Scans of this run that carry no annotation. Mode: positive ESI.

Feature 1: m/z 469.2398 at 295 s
strong (>30%): 469.2408
medium (5-30%): 183.0933 101.0672 225.1074 452.2606 259.1485 283.1173 213.1678 147.1173 281.1013 323.0910 164.9948 375.2475 466.2799

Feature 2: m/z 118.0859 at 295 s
strong (>30%): 118.0845
medium (5-30%): 118.1237 117.0699

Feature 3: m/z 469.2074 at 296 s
strong (>30%): 171.1371
medium (5-30%): 453.3033 469.2080 467.2176 454.3067 172.1416 147.1173
weak (<5%): 133.0876 229.1650 304.2165 233.0830 318.2879 192.1392 215.1752

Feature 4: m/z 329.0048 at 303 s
strong (>30%): 98.9833 174.9906 176.9879
medium (5-30%): 252.9903 251.0029 307.2113 153.0039 235.1853 262.1568 191.1075 253.1964 309.2116 123.0763 137.0074

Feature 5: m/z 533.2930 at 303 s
strong (>30%): 251.1279 226.1685 237.1057 341.2138 531.2911 179.1080 263.1234 169.1188 149.0269 253.1368 531.3537 176.0745 406.1739 291.1604

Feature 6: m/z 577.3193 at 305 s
strong (>30%): 419.2598 575.3259 475.1451 327.0958 419.2271 575.3653 340.0956 433.7267 175.0749 521.1857 511.2552 107.0813 215.0661 283.1110

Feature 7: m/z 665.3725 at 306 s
strong (>30%): 665.3727
medium (5-30%): 607.3657 663.3088 663.3628
weak (<5%): 338.1148 324.1401 437.2661 285.0240 198.0797 196.1013 105.0684 290.1886 260.2021 555.3899

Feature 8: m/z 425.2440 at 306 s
strong (>30%): 171.1377 225.0016 287.0408 107.0694
medium (5-30%): 177.1058 145.0507 172.1411 143.0364 133.1003 269.0260 129.0468 183.1803 259.0982 267.2033

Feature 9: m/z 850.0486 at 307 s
strong (>30%): 808.0004 850.0505
medium (5-30%): 809.0107 675.9846 543.9608 299.9298 451.9518
weak (<5%): 523.9514 655.9619 245.9346 563.9651 319.9323 471.9577 583.9682

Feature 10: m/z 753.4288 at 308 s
strong (>30%): 753.4208
medium (5-30%): 230.2507 695.4189 204.1092 707.9854 243.1426 421.9892 171.1105 235.1727 95.0829 331.1805 173.1266 517.3023 739.4525

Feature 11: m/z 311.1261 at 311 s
strong (>30%): 311.1284 295.2178 294.2753 153.0595
medium (5-30%): 189.1340 156.1166 247.1462 291.1908 233.1932 181.0832 217.2184 99.0410 247.2125 156.0778

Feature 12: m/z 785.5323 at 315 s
strong (>30%): 268.2638 437.1926 371.3265 372.3295 269.2664
medium (5-30%): 439.2065 321.1328 438.1870 438.2171 519.3217 202.1224 171.1172 265.1443 783.4637

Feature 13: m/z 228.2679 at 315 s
strong (>30%): 191.1797 99.1180 151.1534 181.1552 167.1397 195.0405 121.0982 202.2111
medium (5-30%): 183.1553 191.1433 85.1024 151.1107 165.1624

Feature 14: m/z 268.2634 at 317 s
strong (>30%): 268.2601
medium (5-30%): 98.9851 121.1011 113.0588 115.0781 227.1955 250.1406 262.8827 171.0037 238.2587 177.1604 161.1309 209.1238 261.0107

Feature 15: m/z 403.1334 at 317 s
strong (>30%): 380.1220 398.1320 113.9641 229.9386 259.1319 300.1631
medium (5-30%): 211.9298 375.1138 131.9691 193.9229 341.1359 401.2452 240.0998 357.0977

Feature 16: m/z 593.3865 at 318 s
strong (>30%): 593.3817 327.1578 137.0565 247.0597 311.1280 573.3679 204.1106
medium (5-30%): 205.0466 201.0857 117.0702 591.2434 203.1038 277.1276 408.2805

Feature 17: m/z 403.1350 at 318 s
strong (>30%): 113.9653 229.9390 211.9294 259.1321 398.1294 380.1241 341.1266 399.1393 300.1561
medium (5-30%): 277.1537 375.1370 125.0966 381.1263 242.1273

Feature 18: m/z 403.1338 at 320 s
strong (>30%): 229.9438 380.1113 375.1169 113.9638 398.1276 341.1292 357.1005 399.1356 300.1613 210.9338 241.1224 277.1436 211.9339 177.1089

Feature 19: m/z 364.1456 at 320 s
strong (>30%): 341.1211 190.9514 229.9418 359.1520 141.0934 323.1686 135.1185 165.0909 345.2240 202.1619 281.2282 259.1399 125.0922 225.1599

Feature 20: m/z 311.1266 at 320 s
strong (>30%): 311.1243
medium (5-30%): 293.2076 85.1025 105.0693 194.1239 125.0207 267.1255 113.0620 180.1778 273.1812 233.1818 253.1329 275.1982 175.1404

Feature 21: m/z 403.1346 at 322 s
strong (>30%): 229.9373 259.1361 277.1452 211.9340 375.1101 228.9082 398.1331
medium (5-30%): 109.0989 398.0987 399.1399 382.1133 278.1599 143.1018 171.1371

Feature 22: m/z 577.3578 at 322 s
strong (>30%): 311.1251
medium (5-30%): 336.1004 289.1463 359.2549 199.1531 133.0999 536.1873 313.1224 401.1240 575.3722 575.3372 416.2997 275.2543 509.3088

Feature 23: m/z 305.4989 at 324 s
strong (>30%): 77.0169 292.9503 193.0527 302.9725 232.8611 79.0090 166.0950 218.8797
medium (5-30%): 272.9107 296.9258 262.9450 265.1347 214.8539 268.8853

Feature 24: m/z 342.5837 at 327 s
strong (>30%): 105.0331 283.0249 149.0586 308.2928
medium (5-30%): 238.9988 326.3048 265.0146 278.2815 284.0246 212.9808 285.0254 220.9866 281.0254 150.0615

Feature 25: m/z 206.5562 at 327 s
strong (>30%): 105.0318
medium (5-30%): 197.0106 106.0380 160.9896 87.0457 150.9798
weak (<5%): 195.0083 161.9895 168.9898 188.9935 179.0028 149.9871 176.9975

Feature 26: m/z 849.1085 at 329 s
strong (>30%): 534.9897 532.9949 536.9886
medium (5-30%): 807.9960 533.9977 535.9913 458.9857 456.9853 809.0018 304.9674 272.9796 380.9763
weak (<5%): 306.9713 675.9697

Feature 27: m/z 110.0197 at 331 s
strong (>30%): 98.5098
medium (5-30%): 108.5105 81.9356

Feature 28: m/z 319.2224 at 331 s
strong (>30%): 319.2243
medium (5-30%): 271.1755 253.9988 105.0711 284.1624 295.8971 301.1791 109.0666 209.1086 195.0965
weak (<5%): 163.0949 282.2473 317.2397 97.0628

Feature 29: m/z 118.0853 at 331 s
strong (>30%): 118.0868
medium (5-30%): 118.1207 117.0691 117.9679

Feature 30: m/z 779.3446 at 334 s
strong (>30%): 779.3445 229.2161 693.9938 225.0088 735.3452 133.0860 283.2809 511.3353 357.0801 489.1485
medium (5-30%): 705.2675 300.2825 555.4244 282.2826

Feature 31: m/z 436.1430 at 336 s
strong (>30%): 333.1736
medium (5-30%): 289.1510 433.3059 413.1219 395.1140 315.1700 322.1341 409.1871 334.1675 374.3408 143.0307 396.1498 295.0536 179.1093

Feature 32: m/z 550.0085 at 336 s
strong (>30%): 95.0107 254.9777 508.9733 229.9201 115.9583 547.3649
medium (5-30%): 102.0661 526.0264 250.9098 138.1019 548.3623 301.2998 351.2192 473.9253

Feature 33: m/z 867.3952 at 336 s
strong (>30%): 823.4111 867.3838 719.4537
medium (5-30%): 824.3995 825.4352 184.0638 249.1799 720.4434 665.4184 497.2975 186.0682 495.2745 729.3152 748.4922

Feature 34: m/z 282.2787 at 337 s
strong (>30%): 282.2755
medium (5-30%): 111.1153 252.2647 139.1088 127.1151 141.1284 223.1650 216.0304 221.0603 220.2112 147.1147 246.2357 253.2395
weak (<5%): 266.2861

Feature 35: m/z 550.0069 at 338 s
strong (>30%): 547.3430 548.3493
medium (5-30%): 115.9552 151.9783 179.0842 123.1180 337.2290 211.1396 433.9472 277.9149 459.3876
weak (<5%): 215.1323 248.1635 273.0399

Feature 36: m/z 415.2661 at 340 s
strong (>30%): 415.2668
medium (5-30%): 199.1678 133.0853 177.1144
weak (<5%): 180.9958 85.1003 413.3480 113.9631 155.1476 79.0104 242.8910 235.0129 263.0221 227.1383

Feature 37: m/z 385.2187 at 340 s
strong (>30%): 305.2687 385.2215 199.1641
medium (5-30%): 306.2707 133.0871 151.0939 143.0360 308.1876 294.9136 200.1687 89.0591 369.2601 258.9478 383.3713

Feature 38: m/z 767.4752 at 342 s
strong (>30%): 767.4739
weak (<5%): 429.1864 468.9966 763.5195 273.1602 303.8645 200.1698 441.1822 232.8726 217.0162 395.1599 719.9949 595.3472 317.1963

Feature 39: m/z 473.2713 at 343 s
strong (>30%): 473.2724
medium (5-30%): 319.1473 405.1589 471.3183 232.1043 83.0838 258.2238 301.1806 124.1205 267.2274 257.1155 393.3211 387.1365 428.1780

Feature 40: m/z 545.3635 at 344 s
strong (>30%): 545.3590
medium (5-30%): 104.1059 543.3230 105.0684 504.3238 233.0757 503.3113 329.1806 227.2039 191.1116 83.0566 199.0865 334.1974 508.3731

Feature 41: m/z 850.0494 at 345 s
strong (>30%): 808.0010
medium (5-30%): 850.0583 809.0023 675.9803 359.9447 386.9560 249.0501 297.9289
weak (<5%): 619.9766 299.9306 295.1579 245.9327 269.0524 635.9756

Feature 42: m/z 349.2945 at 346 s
strong (>30%): 307.2116 275.2049 133.0824 161.1038 243.2347 184.0695 279.1977 261.1709 195.1382 305.1956

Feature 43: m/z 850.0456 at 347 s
strong (>30%): 807.9993 850.0528
medium (5-30%): 809.0152 675.9789 431.9482 656.0009 367.9957 403.2348 228.9084 371.2899 506.0788 233.1041 360.9190 277.1346

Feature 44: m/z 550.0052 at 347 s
strong (>30%): 547.3615 508.9949 115.9591
medium (5-30%): 231.0973 548.3571 133.9704 113.9627 259.1694 470.9760 151.9839 229.9112 356.1960 477.1602 527.4937

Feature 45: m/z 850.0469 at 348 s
strong (>30%): 808.0127 850.0576
medium (5-30%): 809.0074 675.9904 563.9752 543.9486 357.9618 415.3339 342.9025 349.9847 449.9805 451.9543 175.9907 505.2510

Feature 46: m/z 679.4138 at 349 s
strong (>30%): 679.4089
medium (5-30%): 337.0956 519.2958 184.0726 640.0202 125.1192 263.1651 290.1576 487.3326 203.1588 534.2869 193.1219 220.0632 661.0439

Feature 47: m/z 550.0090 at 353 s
strong (>30%): 547.3795 115.9591 133.9673 211.0485 184.0731 85.0653 215.1401 104.1094 125.0954 247.9286
medium (5-30%): 121.0656 250.9077 259.1542 308.1472

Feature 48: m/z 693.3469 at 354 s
strong (>30%): 693.3450
medium (5-30%): 573.3921 593.4150
weak (<5%): 574.3995 575.3909 183.1399 239.0816 592.4106 613.4396 319.2283 355.2040 591.4052 83.0494 243.2273

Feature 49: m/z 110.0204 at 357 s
strong (>30%): 98.5101
medium (5-30%): 87.0034 98.0147
weak (<5%): 97.6510

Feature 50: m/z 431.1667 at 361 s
strong (>30%): 287.1660 408.1526 426.1579 403.1382 113.9626 285.1501
medium (5-30%): 305.1792 229.9427 385.1367 390.1375 367.1216 409.1564 328.1998 211.9314

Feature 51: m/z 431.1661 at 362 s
strong (>30%): 408.1456 403.1456 287.1624 229.9413 426.1638 385.1331 288.1644 211.9319 427.1671 305.1734
medium (5-30%): 285.1700 328.1881 367.1277 410.1494

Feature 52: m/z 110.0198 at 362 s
strong (>30%): 98.5117
medium (5-30%): 108.3842 100.3367

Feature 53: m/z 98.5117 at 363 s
strong (>30%): 98.5109 87.0039
medium (5-30%): 96.0043

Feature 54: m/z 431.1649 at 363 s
strong (>30%): 287.1681 229.9418 403.1454 426.1576
medium (5-30%): 285.1510 113.9630 385.1315 408.1415 390.1400 211.9269 406.1436 328.1876 409.1544 288.1661

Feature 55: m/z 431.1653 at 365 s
strong (>30%): 403.1472 287.1656 385.1345 229.9395
medium (5-30%): 113.9611 285.1497 429.3057 426.1611 211.9277 269.1597 367.1241 131.9753 263.1088 329.1901

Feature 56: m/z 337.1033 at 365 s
strong (>30%): 337.1007
medium (5-30%): 335.2224 93.0716 295.2236 121.0978 317.2559 294.0099 189.0190 165.0941 171.1144 163.0770 179.1832 315.1544 209.0215

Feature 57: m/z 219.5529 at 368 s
strong (>30%): 105.0327
medium (5-30%): 106.0357 215.0154 209.0260 132.9723 149.9972 209.0683 168.9911 191.0146
weak (<5%): 212.9815 160.9769 154.9997 163.0790 197.0103

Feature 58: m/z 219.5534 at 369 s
strong (>30%): 105.0331
medium (5-30%): 212.9829 209.0221 160.9885 169.0066 209.0610 106.0404 180.0011 197.0074 150.9767 211.9650 167.9986 193.0884 192.0153

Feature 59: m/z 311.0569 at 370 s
strong (>30%): 311.0564 278.2190 93.0711 95.0834 280.3038 163.0751 253.0174 125.1304 285.1115 150.9853 292.2424 309.2383 176.0807 285.0653

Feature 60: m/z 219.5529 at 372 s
strong (>30%): 105.0330
medium (5-30%): 212.9818 215.0228 209.0226
weak (<5%): 95.0506 204.9702 168.9691 163.0786 200.9814 216.0291 106.0348 202.1886 144.9942 181.9728

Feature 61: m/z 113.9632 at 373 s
strong (>30%): 113.9629
medium (5-30%): 108.9599

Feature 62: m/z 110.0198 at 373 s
strong (>30%): 99.0114 97.9328 98.0097

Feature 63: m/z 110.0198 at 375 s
strong (>30%): 87.0021 99.0161 110.0176 97.0062 96.0097
medium (5-30%): 86.0067

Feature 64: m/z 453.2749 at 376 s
strong (>30%): 227.2002 453.2751
medium (5-30%): 228.2009 451.3594 177.1110
weak (<5%): 229.2043 89.0598 221.1409 183.1711 184.1809 283.1780 168.1073 199.1238 442.2686

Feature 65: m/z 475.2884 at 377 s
strong (>30%): 227.1982 473.3442
medium (5-30%): 475.2888 228.2039 449.1655 203.0397 265.1678 183.1748 139.0744 133.0860 436.7446 325.1331 187.1424 187.1161

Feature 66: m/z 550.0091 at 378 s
strong (>30%): 547.3792 548.3851
medium (5-30%): 227.1967 115.9577 133.0854 177.0569 321.9344 89.0585 130.9796 203.1820 376.2722 473.3365 216.9496 351.1591

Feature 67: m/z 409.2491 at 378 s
strong (>30%): 227.2013 409.2484 228.2029 293.2076 247.1713 246.2290 361.1973
medium (5-30%): 265.2177 332.0074 89.0573 319.0891 339.2351 221.1363 165.0346

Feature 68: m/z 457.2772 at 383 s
strong (>30%): 457.2704 455.3297
medium (5-30%): 275.1008 263.2298 455.2726
weak (<5%): 284.1667 111.0808 439.2888 131.0879 313.1449 420.1019 395.1694 95.0814 189.1551

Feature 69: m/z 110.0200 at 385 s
strong (>30%): 87.0055 99.9505
medium (5-30%): 90.9048 81.9386 96.0082

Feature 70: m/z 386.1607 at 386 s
strong (>30%): 386.1647
medium (5-30%): 91.0536 345.1394
weak (<5%): 92.0579 150.0343 173.0892 301.1429 383.1787 370.1835 123.1173 285.0574 196.1078 351.1980 132.0940

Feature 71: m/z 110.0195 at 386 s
strong (>30%): 87.0031 86.9939 106.0441 77.9952

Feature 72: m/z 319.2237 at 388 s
strong (>30%): 319.2213
medium (5-30%): 167.1470 285.2332 138.9876 133.0858 211.1958 272.8624 105.0287 244.8558 201.0276 226.9437
weak (<5%): 207.2029 261.1422 317.2212

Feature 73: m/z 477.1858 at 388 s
strong (>30%): 472.1767 454.1708 249.1791 449.1622 411.1359 474.3503
medium (5-30%): 393.1211 292.9735 431.1476 473.1799 143.0982 200.0455 470.1867 333.0332

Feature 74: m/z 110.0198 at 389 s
strong (>30%): 87.0053 87.0658 98.0222 92.8972

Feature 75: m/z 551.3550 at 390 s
strong (>30%): 551.3551
medium (5-30%): 115.9609 549.3188
weak (<5%): 538.4984 470.4825 526.9941 489.2783 285.0521 312.0638 151.9810 99.0420 221.1320 133.9720 248.9093

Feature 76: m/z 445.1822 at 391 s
strong (>30%): 301.1814 417.1619 422.1665 399.1471
medium (5-30%): 440.1819 443.3394 229.9387 211.9296 319.1943 425.3679 302.1933 299.1716 418.1625 342.2134

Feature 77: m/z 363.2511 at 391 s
strong (>30%): 281.2511 315.1951 361.2306 156.0897 97.0656 339.1421 347.1905 281.1400 225.0174 233.0099 337.1702 249.1420 303.0841 241.1119

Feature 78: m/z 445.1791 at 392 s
strong (>30%): 301.1762 399.1478 229.9427 417.1530 319.1930 443.3352 265.1852 443.2263 403.1731 422.1629 287.1974 404.1449 274.1893 381.1444

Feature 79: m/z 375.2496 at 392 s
strong (>30%): 375.2496
medium (5-30%): 284.2602 315.2129 115.9583 373.3455
weak (<5%): 316.7047 149.0568 240.0502 308.3428 161.1247 207.0808 221.1563 249.1020 269.0900

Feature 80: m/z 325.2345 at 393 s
strong (>30%): 325.2335
medium (5-30%): 293.2121 299.1325
weak (<5%): 205.0633 123.1158 167.1079 294.2301 105.0712 291.1964 296.1437 172.0218 259.1990 183.1341 99.0778

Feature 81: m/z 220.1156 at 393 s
strong (>30%): 188.0002 164.9851
medium (5-30%): 211.2040 189.0017 131.9728 113.9600 123.1145 134.9724 116.9652 187.0012 163.0788 86.9494 98.9520 201.1242

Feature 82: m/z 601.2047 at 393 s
strong (>30%): 601.2041
medium (5-30%): 381.1062 479.1658 233.0824
weak (<5%): 599.4062 416.2545 599.3621 231.0642 247.2543 451.9913 382.0991 228.2090 261.1144 133.0851

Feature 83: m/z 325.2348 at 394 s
strong (>30%): 325.2329
medium (5-30%): 300.1309 323.2597 293.2095
weak (<5%): 293.1871 288.2387 111.0827 135.9924 260.2168 298.1166 299.1354 294.2161 93.0723 260.9858

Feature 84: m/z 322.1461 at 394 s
strong (>30%): 299.1295
medium (5-30%): 300.1310 322.1457 215.0375 297.1263
weak (<5%): 279.1251 153.0371 193.0666 279.1040 116.9659 191.0475 281.1216 213.0524 209.0801

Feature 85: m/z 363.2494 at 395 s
strong (>30%): 363.2536 299.1312
medium (5-30%): 300.1335 322.1488 361.2395 281.1209 323.2247 281.2496 279.1075
weak (<5%): 157.1227 297.1114 173.1376 278.1807 297.1464

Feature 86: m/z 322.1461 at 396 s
strong (>30%): 299.1288
medium (5-30%): 320.2208 191.0471 279.1169 193.0685 297.1186 300.1287 305.2479 215.0337 281.1201
weak (<5%): 211.0797 259.2121 173.1295 183.0093

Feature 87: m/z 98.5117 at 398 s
strong (>30%): 87.0024 90.9481 96.0103

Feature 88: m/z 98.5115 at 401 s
strong (>30%): 87.0036 90.9456
medium (5-30%): 80.9372

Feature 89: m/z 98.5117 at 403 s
strong (>30%): 98.5155 87.0018

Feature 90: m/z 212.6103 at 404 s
strong (>30%): 188.0014 164.9825 172.9558
medium (5-30%): 146.9798 105.0345 189.0074 121.0997 190.9887 125.0945 190.0004 193.0051 202.0154 149.9414
weak (<5%): 95.0818

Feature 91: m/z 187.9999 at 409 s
strong (>30%): 164.9838 188.0003
medium (5-30%): 139.9867 132.9742 113.9603 148.0420 164.1156
weak (<5%): 134.9669 166.0003

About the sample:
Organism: Homo sapiens
MS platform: maXis
Study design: Skin swabs from the faces of 6 volunteers were profiled by MS/MS before and during daily use of a facial cleanser. Samples came from several face locations at a washout baseline and at several times after first use and after 2 weeks of use. The design tests how the cleanser changes the skin chemistry over time.
Preparation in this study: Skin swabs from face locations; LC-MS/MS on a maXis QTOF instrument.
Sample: time: end of washout, week 4; material: facial skin swab; treatment: no cleanser (washout, water only)
Project: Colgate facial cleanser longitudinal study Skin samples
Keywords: Facial cleanser, skin, temporal
